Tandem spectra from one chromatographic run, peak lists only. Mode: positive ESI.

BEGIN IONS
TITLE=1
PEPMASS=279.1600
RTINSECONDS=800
205.0189 999
261.1832 383
148.9872 257
166.9662 201
243.2376 94
219.1572 70
221.1968 45
137.1134 42
END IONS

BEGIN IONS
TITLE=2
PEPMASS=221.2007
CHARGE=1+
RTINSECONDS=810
203.0914 999
179.1252 304
161.1005 215
175.1625 214
163.2094 159
193.1672 141
113.0650 98
125.0445 81
136.1554 81
165.1292 65
161.9617 43
END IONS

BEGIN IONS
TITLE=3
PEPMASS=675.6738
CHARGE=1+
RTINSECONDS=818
184.0732 999
185.0768 279
186.0774 126
338.3407 44
END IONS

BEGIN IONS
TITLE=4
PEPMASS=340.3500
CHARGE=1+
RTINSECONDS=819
322.3384 999
304.3342 580
323.3020 140
305.3099 78
END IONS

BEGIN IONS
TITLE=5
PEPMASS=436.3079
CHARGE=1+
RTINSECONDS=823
376.2875 999
436.3086 701
394.2984 282
98.9750 51
END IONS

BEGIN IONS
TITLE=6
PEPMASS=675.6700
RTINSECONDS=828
184.0731 999
185.0767 300
338.3416 254
186.0773 100
321.3153 92
303.3082 66
503.5267 44
END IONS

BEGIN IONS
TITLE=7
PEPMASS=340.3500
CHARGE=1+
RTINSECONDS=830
323.3689 999
END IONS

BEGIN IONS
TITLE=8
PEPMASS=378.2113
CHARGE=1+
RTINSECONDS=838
113.9977 999
360.3296 322
361.3431 308
96.0677 168
343.2344 127
97.0932 117
114.9843 97
123.0362 90
315.1925 78
318.2895 77
99.0475 75
101.0364 66
111.1494 61
336.4171 58
231.1686 52
157.0885 51
137.1187 47
327.2490 46
319.2048 44
141.0290 44
320.1321 44
321.0772 41
195.1613 41
251.1605 40
293.2212 40
END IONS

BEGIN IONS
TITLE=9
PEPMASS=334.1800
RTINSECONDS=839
317.1188 999
171.0172 530
97.1107 453
169.0425 367
316.2002 330
101.0508 324
167.0321 293
112.9958 272
123.0395 265
109.0136 257
148.9937 256
115.0608 222
111.0879 205
299.1560 177
98.9952 175
204.1052 175
156.9307 168
141.0261 145
139.0418 131
257.1326 120
274.1097 114
124.9755 109
276.1182 101
151.0481 88
153.0162 85
275.0441 80
127.1140 79
315.1969 78
259.1312 75
267.1851 74
130.9940 73
155.1665 65
270.9941 58
173.0508 55
162.1650 55
298.3715 54
END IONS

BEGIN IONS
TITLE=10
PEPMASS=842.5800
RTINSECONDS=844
842.5722 999
757.4720 354
824.5621 264
798.3609 126
712.4942 98
783.5964 90
782.3039 81
722.7097 81
699.2311 80
721.3669 72
657.3680 69
562.3090 69
812.6096 59
640.6584 58
825.6407 51
805.4659 51
765.6065 50
700.3931 46
662.5544 44
624.3801 44
832.9153 43
710.3337 43
654.3544 42
779.2192 41
747.5199 41
784.5613 41
572.3922 40
714.4868 38
758.2069 36
463.1624 35
701.5151 35
612.6373 35
780.4155 33
823.5500 33
766.4731 31
816.0332 30
END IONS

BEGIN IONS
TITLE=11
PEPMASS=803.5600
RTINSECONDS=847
219.1528 999
220.1396 761
786.4938 539
221.1508 173
785.4265 133
730.4876 77
203.0573 53
729.7164 47
END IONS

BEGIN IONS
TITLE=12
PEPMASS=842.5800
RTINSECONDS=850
842.5917 999
824.7658 181
798.3898 125
825.5326 119
332.1678 90
562.1891 89
730.1136 84
702.5327 84
243.9668 81
333.3176 74
782.5132 68
783.4916 66
713.0931 65
595.3019 63
779.3490 62
270.0949 62
633.0579 59
657.7585 55
738.4026 53
810.7997 53
249.1735 53
757.4290 50
285.1852 46
712.4633 45
508.4504 44
610.7603 40
460.4594 40
770.6283 38
466.2582 37
784.6189 35
572.1958 33
551.3057 33
267.1735 27
742.0280 26
739.2859 26
549.3638 25
END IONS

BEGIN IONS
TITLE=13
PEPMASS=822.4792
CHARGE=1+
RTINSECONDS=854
604.3806 999
766.5403 259
763.7091 132
386.2053 103
762.7579 100
804.5703 83
805.7477 77
737.2849 71
721.6384 45
END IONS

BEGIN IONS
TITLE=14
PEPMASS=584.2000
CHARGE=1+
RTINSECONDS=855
237.0789 999
239.0757 538
238.0795 325
313.0948 63
311.0979 58
END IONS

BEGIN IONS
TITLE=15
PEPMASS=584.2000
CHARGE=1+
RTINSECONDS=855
535.1695 999
237.0627 220
239.0771 139
534.4839 129
238.0596 81
373.1079 53
END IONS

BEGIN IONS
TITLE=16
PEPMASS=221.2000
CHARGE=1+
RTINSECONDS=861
203.1298 999
179.1773 321
175.1646 281
163.2099 231
161.1836 128
149.1102 107
193.1898 95
113.1152 85
147.1329 84
136.1570 71
184.9423 70
125.0949 65
111.1280 57
162.1677 54
164.1571 48
119.0835 47
132.9592 45
156.0823 41
END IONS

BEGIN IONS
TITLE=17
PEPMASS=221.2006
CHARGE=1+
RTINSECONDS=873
203.1805 999
161.0067 210
163.0721 123
108.9800 117
179.1801 113
175.0985 110
204.0995 90
193.2141 83
133.1376 66
150.9997 60
177.0658 53
189.1316 52
206.0736 46
165.0954 45
146.8876 43
157.0277 41
END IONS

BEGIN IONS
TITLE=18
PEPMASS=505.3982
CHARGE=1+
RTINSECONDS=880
487.4177 999
496.7853 904
488.4319 328
351.4209 306
445.2988 246
497.4718 245
447.2812 230
417.3246 143
469.3761 137
289.0492 117
431.2862 92
345.1476 91
329.3095 87
136.9711 84
375.3029 79
461.3784 79
459.2644 78
429.3122 75
209.0833 74
385.2278 72
470.3237 72
123.0279 70
378.2148 67
370.7221 62
357.2289 61
443.3808 59
323.2728 59
428.3824 56
299.2176 55
463.5559 52
195.0860 50
418.4399 49
341.2139 49
419.3364 48
333.2352 45
405.2829 45
END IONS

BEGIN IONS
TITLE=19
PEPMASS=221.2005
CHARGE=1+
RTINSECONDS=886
203.1857 999
163.1001 300
175.0889 266
179.1590 252
192.9834 245
161.1106 241
165.1626 172
111.1155 163
147.0987 160
177.1259 113
109.0843 111
112.9511 59
107.1243 59
135.1305 58
180.0587 57
201.1225 55
161.9931 51
137.0759 50
149.1129 49
85.1163 49
123.0638 45
150.0366 45
END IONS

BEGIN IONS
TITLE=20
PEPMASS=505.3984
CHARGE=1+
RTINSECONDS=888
487.3129 999
496.7952 549
488.3463 251
447.2855 232
497.4834 151
445.2144 150
469.5293 128
417.2455 116
431.2224 112
375.4002 106
393.2188 103
459.3074 100
442.2143 66
357.2235 62
443.4891 58
461.4361 58
473.4008 57
209.0819 57
279.1896 57
283.1689 56
343.1936 51
253.2048 51
349.2455 49
405.4763 46
403.3146 46
427.3185 43
411.2443 43
373.2323 41
329.2736 41
251.2861 40
END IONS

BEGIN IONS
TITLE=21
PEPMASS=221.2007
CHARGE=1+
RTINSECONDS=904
203.2339 999
175.1421 409
193.1175 250
179.1520 230
161.1482 187
133.0960 158
113.1308 156
163.1326 150
204.1993 148
121.1177 128
137.0976 101
179.9904 76
125.0744 73
165.1532 69
151.1735 69
123.0787 61
147.0641 57
111.0203 48
149.1855 47
109.1444 47
104.0252 41
END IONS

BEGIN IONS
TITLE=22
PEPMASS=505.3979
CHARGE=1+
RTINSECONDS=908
497.2019 999
487.4955 900
488.4075 418
445.2587 230
447.3752 225
283.1734 211
470.3557 177
113.0201 171
420.2455 159
444.4053 159
373.3410 155
285.1436 140
446.5470 134
417.3872 133
486.6573 131
354.2129 127
431.3492 123
427.5162 117
469.4940 116
442.5366 111
443.2951 109
371.4254 95
277.2598 94
342.3652 89
405.9121 83
482.9761 81
243.1832 74
461.4319 70
225.2090 66
255.1753 64
349.1536 63
414.8448 63
157.0941 61
345.1220 60
459.3468 59
393.3562 59
END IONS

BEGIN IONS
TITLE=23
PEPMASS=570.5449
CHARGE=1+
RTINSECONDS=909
570.5465 999
272.2311 756
225.1217 340
553.3882 185
254.2068 170
328.2689 100
496.4854 92
134.9666 76
371.2342 52
271.2396 51
149.0106 50
552.4639 40
137.0288 37
123.0042 32
207.1446 31
125.0130 31
END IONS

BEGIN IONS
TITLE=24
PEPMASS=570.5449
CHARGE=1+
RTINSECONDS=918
272.3237 999
225.1906 441
328.3642 129
496.5854 123
135.0071 94
271.3180 86
553.4999 67
149.0968 59
207.2623 48
137.0841 46
121.0480 45
158.1381 44
END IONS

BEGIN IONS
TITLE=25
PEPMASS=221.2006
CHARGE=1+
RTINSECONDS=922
203.1945 999
175.0381 258
109.0245 213
179.2179 168
193.0890 100
161.1929 100
147.1043 79
161.9576 75
149.1142 74
165.1073 67
164.2155 64
163.0745 60
107.0620 56
185.1202 54
176.0970 47
189.0861 46
155.1301 41
END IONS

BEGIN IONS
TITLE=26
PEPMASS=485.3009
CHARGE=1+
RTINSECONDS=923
181.0837 999
330.1743 994
344.1884 964
329.1713 758
325.1640 741
223.0919 650
425.1799 641
209.0793 635
267.1184 607
297.1287 556
123.0411 554
211.0939 503
133.0866 462
339.1783 461
255.1229 461
139.0725 458
412.0476 429
203.1333 401
165.1012 381
390.1688 376
232.8392 366
319.2415 366
295.9225 360
END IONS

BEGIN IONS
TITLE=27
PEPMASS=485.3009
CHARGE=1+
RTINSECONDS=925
467.3489 999
425.2094 633
468.3325 352
427.2267 255
353.2681 229
476.9678 191
355.2312 161
397.1712 123
329.2519 115
181.0280 112
269.2221 107
359.3046 107
421.5059 97
177.1172 95
449.3900 86
455.1808 86
409.3498 86
440.3492 82
444.2072 80
439.3112 80
313.2625 79
348.3937 76
344.1260 75
476.1956 74
255.1872 73
327.2975 72
385.2475 71
435.2629 71
411.2061 70
369.3300 69
401.1206 69
213.2426 68
423.4280 68
251.1850 67
235.0264 67
284.2242 66
END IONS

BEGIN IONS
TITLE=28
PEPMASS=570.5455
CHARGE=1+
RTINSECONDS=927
570.5436 999
272.2559 765
225.1300 341
254.2445 154
328.2921 102
496.5169 98
514.3323 86
135.0318 70
271.2499 61
149.0349 42
553.4929 41
207.1227 33
137.0056 31
120.9984 31
END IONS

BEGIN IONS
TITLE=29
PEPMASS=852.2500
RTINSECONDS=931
817.1281 999
355.0532 420
357.0445 272
356.0486 214
505.0933 143
371.0641 135
447.1341 119
815.8474 116
280.9911 108
445.1329 90
431.0923 84
282.9747 84
373.0276 79
579.0759 76
430.1432 70
503.2509 68
504.1152 65
372.0782 62
429.1353 61
446.1730 61
521.1921 40
END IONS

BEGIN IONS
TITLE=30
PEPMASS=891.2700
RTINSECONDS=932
745.5715 999
805.6247 960
831.6329 808
873.7079 624
806.6912 620
830.7092 562
697.4257 535
793.6050 501
526.0647 487
746.5222 483
649.2855 424
761.4921 413
872.2585 316
873.0406 313
303.0113 313
817.0983 283
832.6589 281
833.4167 264
717.6603 259
809.5350 257
527.0607 251
802.5864 246
304.0710 244
543.2959 223
603.5171 219
788.3278 212
367.1818 210
741.2156 205
570.6069 198
789.7170 198
819.7209 195
861.5571 189
309.2252 185
855.9871 176
283.1143 167
643.2443 166
END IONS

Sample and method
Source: Homo sapiens
Instrument: LTQ Velos ETD
Run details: method: LC-MS/MS lipidomics positive mode; clinical group: undiagnosed disease network participant (proband or relative); material: blood plasma
Dataset: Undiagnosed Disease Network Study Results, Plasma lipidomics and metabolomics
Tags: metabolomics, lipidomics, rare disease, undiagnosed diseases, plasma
